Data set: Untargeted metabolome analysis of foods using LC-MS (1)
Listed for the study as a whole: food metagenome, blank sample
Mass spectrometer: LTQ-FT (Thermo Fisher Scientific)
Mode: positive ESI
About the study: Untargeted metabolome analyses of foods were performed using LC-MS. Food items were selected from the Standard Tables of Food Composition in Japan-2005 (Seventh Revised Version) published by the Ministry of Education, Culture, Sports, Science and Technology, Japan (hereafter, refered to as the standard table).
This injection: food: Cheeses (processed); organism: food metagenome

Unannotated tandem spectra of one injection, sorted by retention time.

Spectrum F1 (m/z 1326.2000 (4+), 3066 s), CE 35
{"peaks": {"1151.882": 36.8, "1850.568": 9.4, "1885.393": 5.6, "1886.302": 12.9, "1911.395": 10.8, "1912.239": 55.4, "1917.498": 5.4, "1919.580": 7.4, "1929.211": 6.3, "1949.961": 93.7, "1958.719": 8.5, "1959.643": 10.8, "1963.811": 4.2, "1974.218": 4.0, "1976.443": 24.4, "1978.226": 12.7, "1983.072": 5.8, "1984.169": 10.5, "1987.554": 60.2, "1989.576": 22.3, "1990.613": 100.0, "1992.934": 16.9, "1997.956": 11.8, "1998.892": 16.0, "1999.668": 46.7}}

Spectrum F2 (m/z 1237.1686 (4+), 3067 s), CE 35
{"peaks": {"993.835": 7.8, "1033.460": 10.7, "1113.866": 10.3, "1200.260": 10.4, "1207.708": 10.4, "1215.585": 7.6, "1219.909": 13.9, "1220.771": 7.7, "1491.087": 7.5, "1804.261": 8.5, "1836.069": 11.0, "1878.199": 10.6, "1888.283": 51.4, "1919.536": 7.5, "1923.671": 9.6, "1932.216": 22.6, "1935.505": 12.8, "1950.079": 100.0, "1959.679": 22.9, "1964.607": 24.7, "1967.032": 27.5, "1977.177": 31.6, "1981.038": 31.2, "1983.823": 8.5, "1984.840": 17.0, "1991.448": 41.9, "1993.633": 20.0, "1996.132": 32.4}}

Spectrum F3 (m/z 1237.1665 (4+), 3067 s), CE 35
{"peaks": {"1057.715": 5.7, "1189.341": 7.7, "1200.440": 12.7, "1208.435": 5.7, "1411.328": 5.4, "1852.556": 9.4, "1857.769": 16.4, "1860.465": 8.6, "1880.602": 10.2, "1887.726": 15.2, "1894.723": 12.3, "1897.665": 9.6, "1919.231": 5.7, "1924.041": 19.6, "1926.711": 6.7, "1927.679": 8.4, "1930.915": 5.8, "1933.385": 6.9, "1939.032": 10.3, "1947.781": 9.1, "1952.043": 43.7, "1956.111": 100.0, "1957.287": 7.8, "1962.064": 28.0, "1975.597": 58.3, "1980.602": 25.9, "1987.847": 52.9, "1992.478": 19.5}}

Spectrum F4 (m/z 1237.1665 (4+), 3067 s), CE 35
{"peaks": {"1039.783": 4.4, "1057.527": 4.6, "1101.740": 4.5, "1200.026": 12.7, "1220.064": 8.7, "1297.050": 5.6, "1297.748": 4.4, "1831.700": 22.5, "1899.521": 14.1, "1904.988": 19.8, "1916.580": 6.7, "1933.895": 15.4, "1939.137": 100.0, "1950.561": 5.7, "1952.283": 30.4, "1960.638": 5.6, "1965.647": 13.7, "1967.071": 5.3, "1970.637": 12.7, "1977.046": 17.3, "1978.879": 14.1, "1986.177": 21.7, "1987.758": 19.2, "1992.602": 4.3, "1994.590": 5.3}}

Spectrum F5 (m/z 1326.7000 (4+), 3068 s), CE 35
{"peaks": {"1080.677": 6.3, "1151.902": 31.1, "1309.728": 4.2, "1782.039": 5.0, "1817.826": 9.4, "1866.988": 7.7, "1884.025": 10.4, "1894.763": 9.3, "1942.660": 11.2, "1947.231": 6.7, "1949.100": 11.1, "1954.127": 17.5, "1962.030": 4.8, "1962.693": 6.7, "1967.443": 100.0, "1970.908": 35.1, "1972.792": 6.4, "1974.982": 5.8, "1978.533": 95.6, "1983.265": 37.9, "1989.128": 10.5, "1989.832": 51.4, "1990.565": 13.6, "1993.873": 6.5, "1995.131": 7.5, "1998.736": 8.0}}

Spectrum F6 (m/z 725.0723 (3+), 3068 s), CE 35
{"peaks": {"326.302": 16.4, "620.482": 4.5, "689.422": 6.3, "698.345": 11.4, "778.456": 9.9, "864.574": 6.0, "915.765": 8.4, "924.598": 100.0, "973.008": 4.5, "984.588": 7.1, "1228.667": 5.4, "1938.134": 8.9, "1980.819": 5.5}}

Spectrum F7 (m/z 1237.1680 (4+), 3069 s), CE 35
{"peaks": {"1220.017": 5.0, "1374.262": 5.4, "1901.754": 57.2, "1905.944": 11.0, "1942.466": 5.5, "1949.973": 14.8, "1953.453": 52.5, "1954.754": 8.9, "1957.944": 12.0, "1960.878": 84.7, "1967.659": 100.0, "1968.931": 23.8, "1972.233": 76.7, "1974.440": 20.1, "1977.215": 4.4, "1983.628": 12.1, "1984.587": 12.2, "1992.596": 13.6, "1993.323": 92.9, "1996.280": 22.6, "1997.625": 13.2}}

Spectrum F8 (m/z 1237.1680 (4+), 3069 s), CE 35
{"peaks": {"1173.550": 7.4, "1297.441": 10.6, "1320.939": 12.7, "1607.591": 6.6, "1828.823": 5.7, "1900.194": 12.2, "1912.677": 10.8, "1921.092": 19.8, "1924.582": 7.7, "1929.352": 100.0, "1932.725": 9.7, "1937.245": 42.6, "1938.350": 23.8, "1943.771": 7.0, "1950.675": 44.6, "1963.963": 6.5, "1967.266": 25.2, "1970.224": 10.4, "1976.781": 7.1, "1980.385": 97.5, "1981.711": 6.2, "1987.580": 20.2, "1988.229": 15.1, "1990.044": 61.6, "1994.755": 74.5, "1996.251": 10.2, "1997.076": 24.5, "1999.110": 7.3}}

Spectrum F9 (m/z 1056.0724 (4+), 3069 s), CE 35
{"peaks": {"1904.578": 33.9, "1910.431": 4.3, "1912.231": 7.6, "1944.055": 25.4, "1953.866": 6.3, "1958.717": 24.6, "1969.208": 6.7, "1979.829": 100.0, "1986.461": 7.3, "1992.520": 5.2, "1999.787": 9.2}}

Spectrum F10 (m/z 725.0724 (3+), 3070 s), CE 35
{"peaks": {"326.200": 15.0, "689.394": 6.4, "698.360": 11.7, "778.505": 9.1, "864.577": 4.8, "915.704": 5.6, "924.625": 100.0, "984.531": 9.4, "1228.690": 4.4, "1966.743": 5.1, "1996.526": 30.2, "1999.860": 7.0}}

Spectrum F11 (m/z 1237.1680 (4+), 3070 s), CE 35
{"peaks": {"1094.590": 4.2, "1749.566": 17.4, "1837.952": 4.9, "1898.761": 5.1, "1904.047": 9.8, "1909.179": 7.7, "1916.228": 8.5, "1943.621": 6.8, "1960.427": 5.3, "1961.035": 5.1, "1965.706": 24.8, "1975.345": 7.2, "1985.297": 16.9, "1987.214": 100.0, "1989.546": 7.7, "1990.653": 6.6, "1993.035": 5.9, "1993.864": 14.3, "1997.072": 9.7, "1998.473": 4.3}}

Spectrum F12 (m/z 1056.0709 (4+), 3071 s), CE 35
{"peaks": {"1019.010": 8.0, "1216.817": 4.2, "1473.861": 5.1, "1808.292": 29.9, "1837.650": 5.8, "1858.450": 9.3, "1869.994": 22.5, "1882.547": 4.7, "1892.737": 15.2, "1902.009": 14.9, "1903.856": 11.9, "1915.108": 27.9, "1919.382": 7.7, "1924.715": 16.0, "1932.591": 5.1, "1936.712": 6.0, "1937.518": 10.6, "1956.874": 25.7, "1958.776": 100.0, "1959.460": 9.4, "1970.932": 16.2, "1972.536": 22.5, "1973.258": 13.0, "1982.724": 8.0, "1989.590": 4.8, "1991.870": 28.5, "1997.636": 5.5, "1998.438": 49.8}}
